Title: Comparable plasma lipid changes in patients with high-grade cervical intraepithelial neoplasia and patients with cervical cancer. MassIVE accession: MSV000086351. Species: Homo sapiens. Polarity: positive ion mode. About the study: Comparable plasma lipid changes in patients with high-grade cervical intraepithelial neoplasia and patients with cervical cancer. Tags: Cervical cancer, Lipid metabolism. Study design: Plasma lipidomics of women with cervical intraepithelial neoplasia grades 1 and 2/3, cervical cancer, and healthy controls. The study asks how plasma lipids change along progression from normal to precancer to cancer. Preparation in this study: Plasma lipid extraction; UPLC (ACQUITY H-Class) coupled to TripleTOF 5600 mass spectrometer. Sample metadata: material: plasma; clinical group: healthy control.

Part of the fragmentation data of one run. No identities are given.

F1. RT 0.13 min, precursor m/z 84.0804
84.081 (1.00) 84.083 (1.00) 84.086 (0.92) 84.088 (0.46) 84.044 (0.08)

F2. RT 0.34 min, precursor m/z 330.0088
330.007 (1.00) 330.012 (0.73) 253.001 (0.22) 174.994 (0.16) 176.988 (0.16) 244.931 (0.16) 252.009 (0.16) 253.994 (0.16) 254.016 (0.16) 263.239 (0.16) 295.190 (0.16)

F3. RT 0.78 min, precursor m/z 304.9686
304.971 (1.00) 222.963 (0.33) 222.969 (0.33) 222.959 (0.28) 222.978 (0.17) 222.944 (0.11) 288.155 (0.11) 288.227 (0.11)

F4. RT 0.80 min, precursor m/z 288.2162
288.214 (1.00) 271.261 (0.48) 271.266 (0.43) 271.254 (0.24) 271.275 (0.14) 229.140 (0.09) 67.059 (0.05)

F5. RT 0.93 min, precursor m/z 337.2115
337.207 (1.00) 59.062 (0.67) 337.213 (0.43) 295.215 (0.09) 161.130 (0.05) 165.097 (0.05) 166.102 (0.05) 195.145 (0.05) 215.234 (0.05) 216.947 (0.05) 219.090 (0.05) 230.953 (0.05) 232.944 (0.05) 232.961 (0.05) 254.107 (0.05) 254.134 (0.05) 254.166 (0.05) 276.135 (0.05)

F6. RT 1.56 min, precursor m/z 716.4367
716.428 (1.00) 716.439 (0.53) 672.820 (0.10) 59.067 (0.05)

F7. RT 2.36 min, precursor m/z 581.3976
523.346 (1.00) 523.339 (0.59) 523.359 (0.59) 581.401 (0.59) 523.330 (0.36) 523.369 (0.32) 522.332 (0.23) 550.305 (0.18) 551.300 (0.18)

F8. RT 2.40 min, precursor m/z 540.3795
482.329 (1.00) 482.320 (0.60) 482.310 (0.50) 482.335 (0.50) 540.381 (0.50) 520.338 (0.40) 520.328 (0.30) 520.345 (0.25)

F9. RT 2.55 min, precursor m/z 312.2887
312.291 (1.00) 263.226 (0.14) 295.257 (0.14) 295.264 (0.14) 263.238 (0.12) 295.250 (0.12) 245.227 (0.09) 225.188 (0.06)

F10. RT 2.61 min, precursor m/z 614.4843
614.478 (1.00) 614.492 (0.75) 526.943 (0.08) 579.484 (0.08) 89.063 (0.04)

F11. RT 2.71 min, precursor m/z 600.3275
600.331 (1.00) 600.324 (0.80) 518.322 (0.30) 518.303 (0.25) 518.341 (0.25) 518.332 (0.20) 540.305 (0.15) 437.193 (0.10)

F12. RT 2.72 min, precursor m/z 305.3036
305.307 (1.00) 305.299 (0.86) 59.067 (0.07)

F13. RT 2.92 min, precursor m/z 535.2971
535.292 (1.00) 519.356 (0.10) 89.058 (0.05) 89.114 (0.05) 460.268 (0.05) 475.009 (0.05) 475.222 (0.05) 476.199 (0.05) 476.233 (0.05) 483.242 (0.05)

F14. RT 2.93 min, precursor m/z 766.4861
766.481 (1.00) 766.496 (0.73) 518.323 (0.38) 518.313 (0.35) 518.333 (0.27) 519.320 (0.27) 519.330 (0.23) 519.337 (0.19) 519.308 (0.15)

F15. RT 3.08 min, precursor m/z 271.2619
271.262 (1.00) 57.070 (0.14) 103.079 (0.14) 253.221 (0.14) 55.066 (0.07) 139.109 (0.07) 144.063 (0.07) 144.082 (0.07) 147.120 (0.07) 154.089 (0.07)

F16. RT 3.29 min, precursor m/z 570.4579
570.452 (1.00) 570.463 (0.55) 553.415 (0.15) 133.081 (0.07)

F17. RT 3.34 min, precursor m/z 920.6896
920.696 (1.00) 920.688 (0.95) 89.097 (0.05) 159.096 (0.05) 827.465 (0.05) 830.630 (0.05)

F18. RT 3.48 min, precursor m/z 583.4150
583.423 (1.00) 583.409 (0.99) 565.398 (0.19) 565.408 (0.19) 485.340 (0.09) 565.382 (0.09) 119.084 (0.05) 523.236 (0.05) 523.876 (0.05) 525.388 (0.05) 530.201 (0.05) 533.371 (0.05) 539.232 (0.05) 539.885 (0.05) 542.123 (0.05) 542.182 (0.05) 548.431 (0.05) 578.560 (0.05)

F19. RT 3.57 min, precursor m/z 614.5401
317.266 (1.00) 317.261 (0.69) 597.512 (0.44) 597.523 (0.37) 614.538 (0.37) 614.548 (0.37) 281.246 (0.25) 299.259 (0.19)

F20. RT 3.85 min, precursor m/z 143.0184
101.112 (1.00) 101.105 (0.72) 84.081 (0.58) 84.086 (0.44) 101.005 (0.44) 102.092 (0.44) 82.995 (0.28) 84.078 (0.28)

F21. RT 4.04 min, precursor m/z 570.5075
570.501 (1.00) 553.423 (0.77) 553.440 (0.58) 570.508 (0.58) 104.105 (0.38) 371.241 (0.38) 517.449 (0.38) 526.831 (0.38) 535.460 (0.38)

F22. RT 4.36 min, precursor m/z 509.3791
509.377 (1.00) 405.232 (0.10) 408.193 (0.10) 59.066 (0.05) 333.278 (0.05) 360.241 (0.05) 362.400 (0.05) 391.279 (0.05) 405.263 (0.05) 417.907 (0.05) 423.241 (0.05) 424.326 (0.05) 449.171 (0.05) 449.252 (0.05) 451.263 (0.05) 464.408 (0.05) 492.196 (0.05)

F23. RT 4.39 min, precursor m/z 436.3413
436.340 (1.00) 436.346 (0.74) 391.284 (0.47) 391.278 (0.42) 149.027 (0.26) 419.361 (0.26) 419.370 (0.26) 261.149 (0.16) 391.267 (0.16) 149.019 (0.10) 167.036 (0.10) 279.151 (0.10)

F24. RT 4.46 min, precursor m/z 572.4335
572.441 (1.00) 572.434 (0.94) 563.910 (0.27) 563.903 (0.13)

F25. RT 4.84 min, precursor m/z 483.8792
483.875 (1.00) 475.353 (0.25) 475.362 (0.25) 475.378 (0.20) 475.369 (0.15) 177.113 (0.10) 340.208 (0.10) 383.243 (0.10) 474.857 (0.10) 475.849 (0.10) 475.877 (0.10) 89.066 (0.05)

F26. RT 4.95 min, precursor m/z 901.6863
901.681 (1.00) 861.661 (0.11) 645.973 (0.05) 798.863 (0.05) 814.953 (0.05) 819.133 (0.05) 819.800 (0.05) 835.967 (0.05) 839.701 (0.05) 839.828 (0.05) 839.996 (0.05) 840.238 (0.05)

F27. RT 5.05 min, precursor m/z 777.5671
777.574 (1.00) 777.563 (0.95) 542.291 (0.05) 548.401 (0.05) 684.816 (0.05) 690.006 (0.05) 692.867 (0.05) 695.942 (0.05) 715.282 (0.05) 733.175 (0.05)

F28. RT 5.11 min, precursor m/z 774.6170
774.615 (1.00) 774.622 (0.99) 385.371 (0.05) 428.984 (0.05) 712.767 (0.05)

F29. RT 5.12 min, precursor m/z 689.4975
689.495 (1.00) 627.807 (0.25) 687.356 (0.16) 155.173 (0.08) 281.161 (0.08)

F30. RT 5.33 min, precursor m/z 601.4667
601.470 (1.00) 601.459 (0.59) 596.515 (0.11) 221.138 (0.06)

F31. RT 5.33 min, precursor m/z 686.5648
686.570 (1.00) 686.559 (0.64) 686.547 (0.44) 686.584 (0.36) 686.529 (0.16) 686.596 (0.16) 686.174 (0.12) 686.440 (0.12) 686.603 (0.12) 686.370 (0.08) 686.407 (0.08) 686.510 (0.08) 686.966 (0.08)

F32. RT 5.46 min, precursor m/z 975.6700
975.668 (1.00) 975.677 (0.44) 59.060 (0.05) 851.860 (0.05) 861.852 (0.05) 882.985 (0.05) 887.849 (0.05) 892.402 (0.05) 913.716 (0.05) 913.793 (0.05) 913.840 (0.05)

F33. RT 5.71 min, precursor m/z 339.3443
339.349 (1.00) 339.344 (0.78) 59.061 (0.17) 256.969 (0.17) 304.310 (0.11) 322.317 (0.11) 135.113 (0.05) 136.122 (0.05) 149.019 (0.05) 164.923 (0.05) 179.103 (0.05) 182.160 (0.05) 195.085 (0.05) 197.133 (0.05) 208.207 (0.05) 209.081 (0.05) 241.250 (0.05)

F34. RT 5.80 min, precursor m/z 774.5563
774.567 (1.00) 774.551 (0.84) 756.538 (0.26) 756.565 (0.26) 756.522 (0.21)

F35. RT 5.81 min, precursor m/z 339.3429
339.339 (1.00) 339.344 (0.92) 304.318 (0.12) 60.093 (0.07) 322.317 (0.07)

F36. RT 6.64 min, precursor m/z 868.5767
868.585 (1.00) 868.572 (0.54) 868.564 (0.50) 184.070 (0.04) 809.079 (0.04)

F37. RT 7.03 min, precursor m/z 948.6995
948.707 (1.00) 295.096 (0.05) 385.884 (0.05) 865.748 (0.05) 886.789 (0.05)

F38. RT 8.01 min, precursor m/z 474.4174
474.412 (1.00) 474.424 (0.88) 474.418 (0.84) 416.366 (0.52) 416.357 (0.39) 416.375 (0.35) 416.352 (0.22) 59.064 (0.13)

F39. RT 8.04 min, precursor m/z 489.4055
489.400 (1.00) 489.410 (0.71) 59.063 (0.09) 59.059 (0.05) 326.100 (0.05) 342.212 (0.05) 360.930 (0.05) 361.000 (0.05) 412.370 (0.05) 415.276 (0.05) 429.080 (0.05)

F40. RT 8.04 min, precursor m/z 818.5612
818.553 (1.00) 818.573 (0.93) 818.561 (0.68) 184.068 (0.07)

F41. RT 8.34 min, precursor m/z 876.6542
876.651 (1.00) 876.642 (0.80) 876.659 (0.54) 818.561 (0.52) 818.573 (0.52) 818.581 (0.36) 818.593 (0.31) 818.537 (0.21) 769.548 (0.16)

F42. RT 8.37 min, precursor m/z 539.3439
539.339 (1.00) 539.346 (0.76) 481.286 (0.11) 495.285 (0.11)

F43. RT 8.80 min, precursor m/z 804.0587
804.053 (1.00) 55.087 (0.32)

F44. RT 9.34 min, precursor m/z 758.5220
184.072 (1.00) 756.206 (0.26)

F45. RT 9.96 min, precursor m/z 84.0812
84.082 (1.00) 84.089 (0.29) 84.059 (0.10) 84.051 (0.05)

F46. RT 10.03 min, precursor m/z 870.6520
870.653 (1.00) 870.661 (0.97) 870.640 (0.73) 812.612 (0.28) 812.592 (0.19) 812.580 (0.17)

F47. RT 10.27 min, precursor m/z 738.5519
738.556 (1.00) 597.534 (0.16) 74.093 (0.08) 572.554 (0.08) 590.835 (0.08) 661.431 (0.08) 664.432 (0.08) 665.386 (0.08) 676.659 (0.08) 678.299 (0.08)

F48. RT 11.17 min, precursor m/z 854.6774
796.628 (1.00) 796.616 (0.80) 796.604 (0.73) 854.670 (0.72) 796.592 (0.47) 796.644 (0.32) 796.580 (0.28)

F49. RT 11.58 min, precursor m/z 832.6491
832.646 (1.00) 832.638 (0.91) 832.658 (0.87) 774.591 (0.27) 774.575 (0.19) 774.599 (0.19) 774.611 (0.19) 774.622 (0.15)

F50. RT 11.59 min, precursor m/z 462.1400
445.121 (1.00) 462.143 (0.93) 445.115 (0.54) 445.130 (0.54) 445.106 (0.42) 445.135 (0.38) 429.087 (0.35) 429.093 (0.35) 429.079 (0.19) 341.018 (0.15) 341.007 (0.12) 453.368 (0.08) 460.444 (0.08)

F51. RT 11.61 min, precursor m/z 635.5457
635.544 (1.00) 635.555 (0.71) 635.537 (0.60) 339.284 (0.15) 340.295 (0.15) 600.500 (0.15) 340.274 (0.10) 618.527 (0.10) 59.062 (0.05)

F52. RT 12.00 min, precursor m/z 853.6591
853.667 (1.00) 853.654 (0.77) 795.612 (0.77) 795.604 (0.76) 795.584 (0.58) 795.592 (0.58) 795.631 (0.40) 795.568 (0.35)

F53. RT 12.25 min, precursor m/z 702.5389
702.530 (1.00) 702.541 (0.89) 364.264 (0.19) 685.497 (0.07) 700.355 (0.07) 59.076 (0.04)

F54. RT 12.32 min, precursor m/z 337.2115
337.213 (1.00) 59.062 (0.80) 59.072 (0.21) 279.094 (0.13) 57.072 (0.09) 61.087 (0.04) 64.040 (0.04) 84.078 (0.04) 85.101 (0.04) 165.100 (0.04) 187.026 (0.04)

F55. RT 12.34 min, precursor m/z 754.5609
754.557 (1.00) 754.569 (0.83) 362.266 (0.08) 392.297 (0.08) 393.282 (0.08) 613.540 (0.08) 178.132 (0.04) 752.187 (0.04)

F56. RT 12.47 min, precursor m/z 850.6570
850.656 (1.00) 850.669 (0.66) 790.503 (0.51) 790.511 (0.51) 790.487 (0.44) 790.527 (0.32)

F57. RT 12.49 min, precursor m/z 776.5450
776.549 (1.00) 776.541 (0.99) 752.555 (0.28) 752.543 (0.21) 774.271 (0.14) 361.255 (0.07) 693.525 (0.07) 714.820 (0.07)

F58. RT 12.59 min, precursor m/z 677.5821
677.578 (1.00) 677.589 (0.91) 59.065 (0.22) 59.071 (0.14) 571.840 (0.04) 617.565 (0.04) 633.789 (0.04) 634.049 (0.04)

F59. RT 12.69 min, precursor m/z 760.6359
760.632 (1.00) 760.640 (0.75) 702.544 (0.11)

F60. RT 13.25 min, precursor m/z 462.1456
462.143 (1.00) 445.123 (0.64) 445.117 (0.58) 462.149 (0.54) 445.129 (0.48) 445.105 (0.42) 341.017 (0.26) 429.084 (0.26) 429.099 (0.26) 445.141 (0.13) 453.346 (0.07)
